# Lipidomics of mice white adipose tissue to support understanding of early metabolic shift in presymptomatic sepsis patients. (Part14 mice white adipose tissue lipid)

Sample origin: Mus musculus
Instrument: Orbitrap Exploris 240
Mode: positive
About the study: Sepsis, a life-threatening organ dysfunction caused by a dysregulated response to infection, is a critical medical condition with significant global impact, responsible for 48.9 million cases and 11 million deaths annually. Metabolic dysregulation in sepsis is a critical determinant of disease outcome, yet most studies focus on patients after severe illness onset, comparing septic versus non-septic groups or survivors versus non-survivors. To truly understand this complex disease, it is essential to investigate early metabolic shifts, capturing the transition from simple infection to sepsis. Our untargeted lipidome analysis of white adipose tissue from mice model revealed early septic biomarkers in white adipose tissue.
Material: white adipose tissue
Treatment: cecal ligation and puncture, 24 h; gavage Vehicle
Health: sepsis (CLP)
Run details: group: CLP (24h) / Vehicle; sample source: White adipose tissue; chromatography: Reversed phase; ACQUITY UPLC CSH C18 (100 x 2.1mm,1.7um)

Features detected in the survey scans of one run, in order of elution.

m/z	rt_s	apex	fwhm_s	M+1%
225.043	216	3.2e5	4	-
203.086	216	3.0e5	3	-
446.399	217	3.2e5	4	35
362.298	218	3.7e6	5	52
478.178	218	9.1e5	4	39
355.070	218	9.0e5	5	27
694.417	220	7.3e5	5	46
621.328	220	3.6e5	5	50
407.350	220	3.6e5	4	-
483.381	221	3.5e5	4	-
562.402	221	3.3e6	4	34
489.313	221	1.5e6	4	32
534.371	221	7.7e5	3	-
548.387	221	4.0e5	3	-
506.340	221	3.4e5	3	-
497.258	223	2.6e6	4	31
502.344	223	1.7e6	3	40
403.239	223	1.4e6	3	32
934.624	223	1.4e6	3	-
517.356	223	7.2e5	3	-
939.579	223	7.0e5	3	-
347.177	223	3.1e5	3	-
560.423	223	3.6e6	4	40
546.407	223	2.5e6	5	-
490.344	223	7.6e5	3	28
225.043	225	1.8e6	5	-
717.230	225	1.6e6	5	-
651.145	225	9.8e5	4	-
429.089	226	3.5e6	5	-
448.118	226	2.4e6	3	-
729.225	226	2.3e6	5	-
519.139	226	2.0e6	4	49
430.090	226	1.8e6	5	-
743.240	226	1.5e6	5	-
227.450	226	1.3e6	3	-
746.223	226	1.0e6	5	-
463.131	226	3.3e6	5	38
299.062	226	2.9e6	5	-
359.028	226	2.8e6	4	-
671.173	226	2.3e6	3	-
718.229	226	1.4e6	5	-
224.063	226	1.2e6	5	-
227.022	226	9.7e5	6	-
716.229	227	2.1e6	5	-
656.226	228	1.7e6	4	55
633.151	228	1.1e6	4	60
649.123	228	8.2e5	3	-
521.118	229	9.8e5	3	-
671.242	229	3.8e5	3	-
368.425	230	4.2e5	56	-
558.406	230	6.3e5	6	-
499.334	232	3.2e6	6	38
573.426	232	2.6e6	6	22
544.391	232	1.4e6	5	34
566.442	232	6.1e5	4	35
375.283	232	3.1e5	4	-
516.478	232	3.0e5	3	31
354.409	233	1.0e6	5	25
419.350	234	5.6e5	6	-
442.425	234	3.1e5	5	39
360.324	237	6.3e5	3	23
487.334	237	5.6e5	4	38
675.676	238	2.2e6	3	44
340.394	238	1.8e6	5	27
560.423	238	9.8e5	4	38
744.224	238	3.3e5	5	63
433.303	240	1.5e6	6	-
483.407	240	7.9e5	3	40
472.240	240	5.1e5	6	31
409.310	241	2.6e6	6	-
583.484	241	4.9e5	4	38
427.321	241	3.0e5	5	-
468.371	242	6.8e5	3	-
510.394	242	4.7e5	4	34
841.611	242	4.4e5	5	64
469.368	242	3.4e5	5	48
448.274	242	1.6e6	6	33
371.240	243	5.8e5	5	18
593.158	243	3.9e5	5	-
704.194	244	1.7e6	3	-
669.155	244	1.7e6	5	-
670.156	244	1.3e6	5	70
705.194	244	1.3e6	3	-
706.193	244	1.1e6	5	49
822.147	244	1.0e6	5	72
760.254	244	8.2e5	5	64
439.274	244	5.8e5	5	23
534.223	244	5.3e5	3	29
214.918	244	5.2e5	5	-
210.110	244	4.4e5	5	-
772.489	244	4.2e5	3	45
530.376	244	3.4e5	5	37
758.437	244	3.3e5	3	51
558.405	244	5.0e5	4	33
485.360	244	3.2e5	5	29
572.422	245	6.9e5	5	42
459.302	245	6.3e5	5	33
732.222	245	5.8e5	5	65
499.334	245	4.4e5	6	34
666.464	246	3.7e5	3	42
709.148	246	3.4e5	7	65
460.363	247	1.0e6	5	31
852.230	247	9.2e5	5	77
398.399	247	8.1e5	5	23
465.319	247	6.2e5	4	32
595.137	248	2.0e6	3	58
505.086	248	8.2e5	3	48
803.655	248	5.7e5	3	49
489.313	248	5.3e5	4	32
300.145	248	4.1e5	22	-
577.126	248	3.9e5	4	-
419.316	248	3.4e5	13	32
489.056	248	3.1e5	4	46
297.279	249	2.0e6	5	26
312.326	249	1.3e6	3	19
445.120	249	8.5e5	5	45
685.185	249	7.7e5	4	70
265.253	249	5.9e5	4	-
424.263	249	5.5e5	4	20
606.476	249	4.7e5	4	-
631.194	249	3.2e5	16	50
730.245	249	7.9e5	6	68
238.099	249	5.6e5	57	-
723.143	249	5.3e5	5	64
707.168	249	4.7e5	5	56
764.157	249	3.3e5	3	-
765.158	249	3.1e5	3	-
624.255	250	2.6e6	4	53
1006.767	250	2.3e6	5	60
617.152	250	9.5e5	3	52
503.107	250	7.3e5	5	-
299.062	250	5.5e5	5	27
601.179	250	4.8e5	3	63
593.158	250	4.0e5	6	54
504.107	250	4.0e5	5	47
202.078	251	1.4e6	6	13
336.260	251	6.9e5	5	75
638.271	251	6.5e5	4	48
822.147	253	5.7e5	4	82
642.211	253	8.8e5	4	56
586.438	255	5.1e5	5	-
431.309	255	3.7e5	6	32
852.230	256	3.4e5	5	73
730.245	257	9.9e5	3	66
667.177	257	6.9e5	5	-
669.177	257	3.2e5	5	-
685.187	257	6.6e5	5	64
758.276	257	5.4e5	5	68
381.315	261	8.2e5	5	-
382.318	261	3.5e5	5	13
726.530	263	1.4e6	4	49
670.468	263	1.0e6	4	45
574.439	263	6.1e5	5	35
698.499	263	4.2e5	4	44
501.350	263	3.1e5	5	39
503.887	264	1.5e6	5	72
822.147	264	8.1e5	5	77
1006.768	264	5.6e5	5	60
714.250	264	3.1e5	4	65
804.227	265	6.6e5	7	80
783.110	265	6.2e5	7	71
727.143	265	4.2e5	7	74
818.241	265	3.0e5	7	-
790.212	265	1.8e6	7	71
496.472	266	7.9e5	5	33
667.177	267	9.8e5	6	66
730.245	267	5.7e5	5	-
731.246	267	4.4e5	5	66
780.191	267	6.0e5	11	71
758.276	267	4.4e5	8	68
422.399	268	3.1e6	5	32
788.543	268	3.8e5	5	40
735.624	269	4.2e5	4	51
354.300	269	4.1e5	5	44
445.120	269	1.5e6	5	42
580.228	269	6.1e5	5	52
972.163	269	4.2e5	9	87
439.321	269	3.7e5	13	-
446.316	271	2.0e6	5	34
205.122	271	1.0e6	5	16
462.289	271	5.0e5	5	38
829.584	273	3.1e6	4	54
412.306	273	1.3e6	5	60
843.602	273	1.1e6	4	59
857.615	273	6.9e5	4	50
823.604	273	3.0e6	5	53
752.551	273	3.0e5	5	46
376.313	274	3.5e6	5	46
586.438	275	2.9e5	5	-
640.195	275	2.3e6	4	48
202.078	275	1.6e6	6	12
299.062	275	7.1e5	5	23
297.082	275	5.4e5	5	23
355.070	275	5.0e5	5	-
654.210	275	4.5e5	4	-
557.452	275	3.8e5	3	19
501.389	275	3.5e5	4	-
655.211	275	3.4e5	4	49
203.086	276	3.0e5	5	-
658.439	278	1.9e6	5	45
585.349	278	8.3e5	5	43
736.543	278	4.3e5	5	48
630.408	279	3.4e5	5	44
680.479	285	4.4e5	3	-
612.483	286	1.3e6	4	-
227.452	287	1.0e6	8	-
299.062	287	3.3e6	5	-
817.258	287	2.4e6	5	-
429.089	287	1.8e6	5	-
791.248	287	1.8e6	6	64
268.978	287	1.5e6	5	-
227.449	287	1.2e6	7	-
359.028	288	2.8e6	4	-
223.063	288	2.5e6	4	-
389.112	288	2.4e6	3	-
503.107	288	1.4e6	4	-
225.043	288	1.3e6	3	-
285.010	288	1.2e6	3	-
803.244	288	2.5e6	5	-
790.247	289	1.9e6	7	-
297.082	289	1.0e6	3	-
703.214	290	1.1e6	13	-
653.441	290	1.1e6	4	45
698.499	290	2.3e6	4	45
712.515	290	9.8e5	5	-
705.212	291	3.5e5	14	-
613.163	292	3.0e5	7	-
751.619	292	3.3e6	5	50
376.313	292	2.2e6	5	46
573.126	293	4.3e5	3	-
912.197	293	3.8e5	3	-
515.365	294	3.2e5	5	-
914.195	294	3.1e5	4	-
588.454	294	6.6e5	5	44
300.145	295	3.8e5	80	-
745.154	297	1.1e6	5	60
784.110	297	5.4e5	5	80
608.465	297	3.0e5	7	41
790.211	298	1.9e6	5	71
645.476	298	1.7e6	5	83
783.110	298	6.6e5	5	-
614.469	298	6.0e5	7	51
804.226	298	3.8e5	4	69
541.381	298	2.9e5	7	-
430.653	299	7.6e5	6	79
836.199	300	1.3e6	6	74
752.546	300	2.0e6	5	51
696.484	300	1.6e6	5	44
519.139	302	1.0e6	5	48
503.108	302	4.4e5	5	-
754.540	303	3.1e5	6	44
804.554	308	4.3e5	8	53
429.373	309	1.2e6	5	37
675.544	309	9.7e5	7	46
469.365	309	4.9e5	5	46
448.391	309	3.2e5	5	45
535.170	312	4.4e5	6	-
672.454	314	7.9e5	15	52
926.249	314	4.0e5	6	85
383.331	314	4.9e5	5	28
599.365	314	4.4e5	12	44
577.381	316	5.7e5	7	47
645.476	316	3.9e5	7	72
650.470	316	1.0e6	7	50
686.182	318	1.9e6	5	60
669.155	318	7.1e5	5	60
780.554	319	2.4e6	6	44
804.226	320	1.8e6	5	79
783.110	320	1.5e6	5	72
767.135	320	1.1e6	5	75
745.153	320	3.4e5	5	66
818.241	321	8.2e5	5	75
553.895	321	6.0e5	7	58
462.147	321	1.5e6	7	40
445.120	321	9.2e5	12	40
612.200	322	3.7e5	8	60
790.558	324	4.9e5	6	47
804.553	325	4.5e5	12	-
808.512	325	3.2e5	6	69
854.569	326	1.5e6	7	60
426.431	326	6.5e5	5	34
698.274	327	3.1e6	5	60
712.293	327	6.9e5	5	68
752.537	327	5.5e5	5	55
726.305	327	5.3e5	5	61
593.158	327	3.3e6	5	54
912.197	327	2.0e6	5	89
355.070	327	8.4e5	5	29
968.260	327	4.7e5	5	84
940.229	327	4.7e5	6	92
691.172	327	4.4e5	5	72
299.062	327	3.7e5	6	-
577.126	327	3.0e5	5	-
202.078	328	1.8e6	7	10
671.183	328	4.7e5	5	-
650.470	328	4.6e5	6	47
577.380	328	3.3e5	5	-
672.180	328	3.3e5	5	-
684.454	329	1.6e6	5	50
611.365	329	7.4e5	5	47
832.294	329	3.9e5	5	75
704.522	329	3.3e5	15	38
716.229	329	9.0e5	5	67
419.314	329	5.3e5	6	46
383.331	331	1.8e6	5	33
837.620	331	9.3e5	7	49
427.378	331	5.3e5	5	28
449.360	332	3.6e5	5	33
500.467	332	3.2e5	6	31
517.903	334	2.1e6	6	67
1034.798	334	5.6e5	6	66
834.528	334	5.1e5	9	51
876.561	335	1.1e6	6	51
804.227	335	6.9e5	5	72
818.241	335	6.8e5	5	68
767.136	335	4.6e5	5	66
783.110	335	4.5e5	5	69
790.212	336	1.7e6	5	80
754.539	336	7.2e5	7	49
577.381	341	3.6e5	7	39
788.269	341	3.0e5	6	71
650.470	341	6.5e5	7	45
912.197	342	1.9e6	7	88
968.260	342	8.2e5	7	83
940.228	342	6.7e5	7	85
612.200	342	4.6e5	7	59
768.531	342	3.9e5	5	50
954.243	343	3.3e5	7	81
902.575	346	1.4e6	6	55
754.563	346	1.1e6	5	48
698.499	346	7.6e5	5	44
726.531	346	3.4e5	5	43
834.528	346	5.5e5	8	56
762.507	346	3.3e5	6	45
714.214	347	1.1e6	6	68
664.485	347	3.3e5	6	42
780.554	348	2.0e6	12	42
864.232	348	4.3e5	5	87
730.538	348	2.6e6	8	45
836.199	348	2.1e6	5	78
784.513	348	3.8e5	7	50
686.470	350	3.0e5	9	57
525.046	352	3.2e5	8	113
940.228	352	2.2e6	5	85
968.260	352	1.7e6	6	97
787.065	352	3.6e5	8	99
954.244	353	5.1e5	7	80
933.127	353	3.3e5	5	74
914.545	354	6.5e5	7	68
858.482	354	4.5e5	8	71
371.101	354	1.4e6	7	30
654.247	354	1.1e6	7	67
445.120	354	5.0e5	8	46
689.559	355	2.9e6	7	44
517.902	356	6.8e5	7	69
902.575	357	3.5e5	7	47
368.389	358	7.0e5	5	31
878.575	358	4.1e5	7	47
402.349	358	1.5e6	6	31
424.331	358	3.2e5	5	32
417.330	358	2.9e5	6	30
810.528	360	3.6e5	11	-
762.180	361	3.7e6	6	71
593.158	362	1.7e6	6	60
790.212	362	9.0e5	6	72
385.347	362	7.0e5	6	30
760.512	362	5.3e5	7	38
804.226	362	3.3e5	6	72
788.522	367	1.6e6	6	57
704.212	367	1.6e6	7	43
702.214	368	3.4e6	6	-
685.187	368	1.8e6	6	-
686.186	368	1.5e6	5	-
595.136	368	1.2e6	5	59
687.185	368	1.2e6	6	53
723.143	368	4.6e5	3	-
426.322	369	8.9e5	5	-
744.261	369	3.1e5	5	54
703.215	369	2.6e6	6	-
780.553	369	2.5e6	7	53
851.634	369	1.3e6	6	65
786.527	371	9.9e5	7	-
360.363	371	5.9e5	323	-
864.266	371	2.0e6	6	-
268.978	371	1.3e6	7	-
223.064	371	9.7e5	7	-
835.229	371	7.9e5	5	-
212.559	371	7.8e5	7	-
950.321	371	7.2e5	3	83
357.067	371	6.9e5	7	-
429.089	371	6.4e5	8	-
877.262	372	2.0e6	6	-
891.277	372	1.9e6	7	-
865.268	372	1.8e6	6	-
371.101	372	1.3e6	8	-
225.043	372	1.3e6	6	-
356.070	372	9.5e5	8	-
212.816	372	8.8e5	7	-
212.810	372	7.9e5	7	-
213.065	372	7.6e5	7	-
